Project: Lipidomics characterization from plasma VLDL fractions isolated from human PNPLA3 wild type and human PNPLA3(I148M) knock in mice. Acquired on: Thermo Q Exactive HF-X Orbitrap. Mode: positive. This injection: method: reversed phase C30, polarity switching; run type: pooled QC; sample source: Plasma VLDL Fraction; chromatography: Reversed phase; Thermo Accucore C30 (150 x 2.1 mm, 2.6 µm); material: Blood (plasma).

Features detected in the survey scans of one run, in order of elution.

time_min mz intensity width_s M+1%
18.36 812.699 3.9e5 5 -
18.36 369.351 2.7e5 13 -
18.37 227.187 2.3e5 44 -
18.39 235.130 2.7e5 89 -
18.40 547.556 3.3e5 59 -
18.40 265.003 2.7e5 38 -
18.40 311.256 2.5e5 75 -
18.40 639.583 2.2e5 23 -
18.42 469.393 2.6e5 28 -
18.42 582.564 2.6e5 14 -
18.42 621.598 2.4e5 12 -
18.42 518.513 2.3e5 26 -
18.42 272.970 2.1e5 10 -
18.43 309.228 2.3e5 82 -
18.45 212.159 2.8e5 95 -
18.46 388.254 2.6e5 5 -
18.46 203.139 2.4e5 11 -
18.46 295.213 2.2e5 14 -
18.46 291.254 2.1e5 17 -
18.46 293.270 2.1e5 26 -
18.48 1011.918 8.7e5 8 69
18.48 1052.948 6.9e5 6 46
18.48 1051.950 4.0e5 11 -
18.48 1142.019 3.4e5 4 -
18.48 224.841 3.0e5 16 -
18.48 681.594 2.5e5 11 -
18.48 255.218 2.1e5 32 -
18.49 984.907 1.1e6 3 -
18.49 1026.930 9.0e5 8 69
18.49 1025.934 4.4e5 7 -
18.49 414.270 2.6e5 89 -
18.49 649.629 2.1e5 24 -
18.49 307.249 2.1e5 33 -
18.51 512.301 2.9e5 16 -
18.52 1355.200 6.0e5 6 -
18.52 577.548 4.2e5 93 -
18.52 213.087 3.4e5 421 -
18.52 425.366 2.9e5 56 -
18.52 554.533 2.7e5 91 -
18.52 624.611 2.6e5 28 -
18.52 384.347 2.1e5 4 -
18.53 1325.188 3.7e5 5 -
18.53 248.045 2.7e5 49 -
18.53 1311.177 2.7e5 5 -
18.53 260.135 2.4e5 37 -
18.55 254.124 3.4e5 216 -
18.55 690.696 2.1e5 24 -
18.56 576.515 5.6e5 92 -
18.56 1354.197 5.4e5 7 -
18.56 337.234 2.6e5 12 -
18.56 207.085 2.1e5 6 -
18.58 327.178 2.3e5 44 -
18.59 231.135 2.3e5 14 -
18.61 517.510 4.7e5 126 -
18.61 211.097 2.9e5 17 -
18.61 224.843 2.6e5 17 -
18.61 221.176 2.3e5 19 -
18.62 551.541 2.4e5 19 -
18.62 249.155 2.4e5 27 -
18.64 243.156 2.3e5 12 -
18.64 265.202 2.2e5 31 -
18.65 1017.893 3.7e5 6 72
18.65 995.912 3.6e5 8 77
18.65 360.180 2.1e5 11 -
18.65 308.243 2.1e5 16 -
18.67 636.629 3.3e5 3 -
18.67 339.177 2.3e5 8 -
18.68 204.159 2.3e5 14 -
18.68 518.513 2.2e5 6 -
18.68 356.285 2.1e5 17 -
18.71 226.951 3.5e5 227 -
18.72 593.590 2.3e5 22 -
18.75 605.601 1.2e6 136 55
18.75 351.330 2.4e5 68 -
18.75 227.212 2.3e5 9 -
18.75 203.139 2.1e5 10 -
18.77 705.639 9.5e5 287 -
18.77 234.097 8.9e5 457 -
18.77 231.159 2.9e5 91 -
18.77 575.588 2.5e5 23 -
18.77 407.335 2.1e5 9 -
18.78 371.277 9.5e5 401 -
18.78 550.540 5.9e5 381 -
18.78 489.478 2.2e5 8 -
18.80 660.609 3.6e5 155 -
18.80 647.560 3.5e5 6 -
18.81 413.266 7.8e5 308 -
18.81 646.592 3.0e5 5 -
18.81 313.117 2.2e5 31 -
18.83 244.140 2.7e5 5 -
18.83 607.605 2.2e5 16 -
18.83 248.135 2.2e5 7 -
18.83 255.145 2.2e5 14 -
18.83 409.198 2.1e5 16 -
18.85 414.270 2.9e5 58 -
18.85 681.592 2.3e5 22 -
18.87 457.277 2.9e5 6 -
18.87 757.693 2.6e5 18 -
18.88 452.358 2.2e5 8 -
18.88 595.523 2.1e5 5 -
